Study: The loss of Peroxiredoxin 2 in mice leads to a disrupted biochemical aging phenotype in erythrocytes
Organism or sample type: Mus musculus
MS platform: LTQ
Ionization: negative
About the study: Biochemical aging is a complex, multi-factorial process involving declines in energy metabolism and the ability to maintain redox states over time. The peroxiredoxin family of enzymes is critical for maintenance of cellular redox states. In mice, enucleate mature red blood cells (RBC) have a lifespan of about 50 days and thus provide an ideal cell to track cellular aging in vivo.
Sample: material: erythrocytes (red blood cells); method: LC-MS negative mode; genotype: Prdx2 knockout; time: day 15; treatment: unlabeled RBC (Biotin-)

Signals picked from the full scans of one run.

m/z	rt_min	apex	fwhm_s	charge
479.5	6.47	1.3e3	6	-
322.9	6.47	1.3e3	3	-
506.0	6.47	1.0e3	2	-
398.9	6.47	1.3e3	4	-
397.8	6.47	1.1e3	5	-
453.6	6.47	1.1e3	3	-
388.2	6.47	1.1e3	6	-
274.0	6.48	5.3e3	10	-
240.0	6.48	1.7e3	3	-
365.7	6.48	1.5e3	3	-
440.9	6.48	1.4e3	3	-
373.5	6.48	1.2e3	3	-
528.4	6.48	1.2e3	1	-
489.9	6.48	1.1e3	2	-
470.3	6.48	1.1e3	3	-
496.6	6.48	1.1e3	2	-
531.8	6.50	1.7e3	3	-
573.4	6.50	1.3e3	9	-
294.5	6.50	1.1e3	3	-
335.4	6.50	1.4e3	3	-
350.7	6.51	2.9e3	6	-
298.5	6.51	2.4e3	4	-
609.5	6.51	1.6e3	4	-
585.9	6.51	1.1e3	4	-
477.3	6.52	1.4e3	3	-
395.6	6.52	1.1e3	4	-
348.8	6.52	1.1e3	3	-
350.1	6.52	1.4e3	3	-
344.0	6.52	1.3e3	4	-
378.1	6.52	1.3e3	3	-
341.5	6.52	1.2e3	3	-
260.0	6.53	2.0e3	5	-
379.5	6.53	1.9e3	5	-
236.2	6.53	1.5e3	4	-
331.5	6.53	1.1e3	5	-
476.7	6.53	1.1e3	4	-
266.9	6.54	2.7e3	4	-
160.4	6.54	2.3e3	8	-
266.2	6.55	1.3e3	4	-
328.8	6.56	2.1e3	7	-
542.1	6.56	1.7e3	3	-
454.5	6.58	1.2e3	4	-
538.6	6.58	1.3e3	3	-
417.4	6.58	1.2e3	4	-
531.2	6.59	1.1e3	3	-
246.0	6.60	7.1e3	25	-
382.5	6.60	1.3e3	4	-
258.4	6.61	1.3e3	3	-
309.1	6.61	1.2e3	9	-
272.2	6.63	1.3e3	2	-
392.8	6.64	1.3e3	2	-
295.2	6.64	2.2e3	4	-
314.0	6.64	1.6e3	3	-
378.7	6.64	1.3e3	12	-
326.3	6.64	1.3e3	4	-
276.4	6.66	1.1e3	4	-
273.1	6.67	1.7e3	6	-
275.4	6.69	1.5e3	3	-
379.2	6.70	1.3e3	2	-
372.5	6.70	1.2e3	4	-
266.5	6.71	2.2e3	6	-
329.4	6.71	1.9e3	4	-
244.4	6.72	3.4e3	6	-
302.4	6.72	2.4e3	13	-
226.1	6.72	2.0e3	8	-
272.5	6.72	1.9e3	9	-
329.8	6.72	1.8e3	7	-
332.3	6.72	1.3e3	4	-
338.1	6.72	1.3e3	4	-
287.3	6.72	3.3e3	7	-
285.3	6.72	2.1e3	15	-
262.3	6.72	1.6e3	5	-
263.2	6.72	1.4e3	3	-
377.7	6.72	1.2e3	2	-
349.9	6.73	1.2e3	4	-
273.1	6.74	1.7e3	4	-
248.1	6.74	1.4e3	6	-
382.3	6.74	1.1e3	2	-
351.2	6.75	3.4e3	28	-
325.1	6.75	1.2e3	3	-
315.3	6.76	2.0e3	11	-
342.7	6.76	1.1e3	6	-
339.4	6.76	1.1e3	3	-
297.3	6.77	3.0e3	13	-
326.8	6.77	1.3e3	5	-
344.0	6.77	1.2e3	3	-
374.2	6.77	1.1e3	3	-
363.3	6.78	3.0e3	15	-
237.1	6.78	2.4e3	8	-
248.3	6.78	1.1e3	5	-
373.5	6.78	1.1e3	4	-
212.2	6.78	4.3e3	23	-
160.2	6.79	2.6e3	12	-
146.1	6.80	1.1e4	2	-
100.2	6.80	7.2e3	2	-
272.9	6.80	3.3e3	4	-
267.3	6.80	2.8e3	3	-
330.5	6.80	2.6e3	17	-
365.1	6.80	2.5e3	3	-
266.4	6.80	2.2e3	9	-
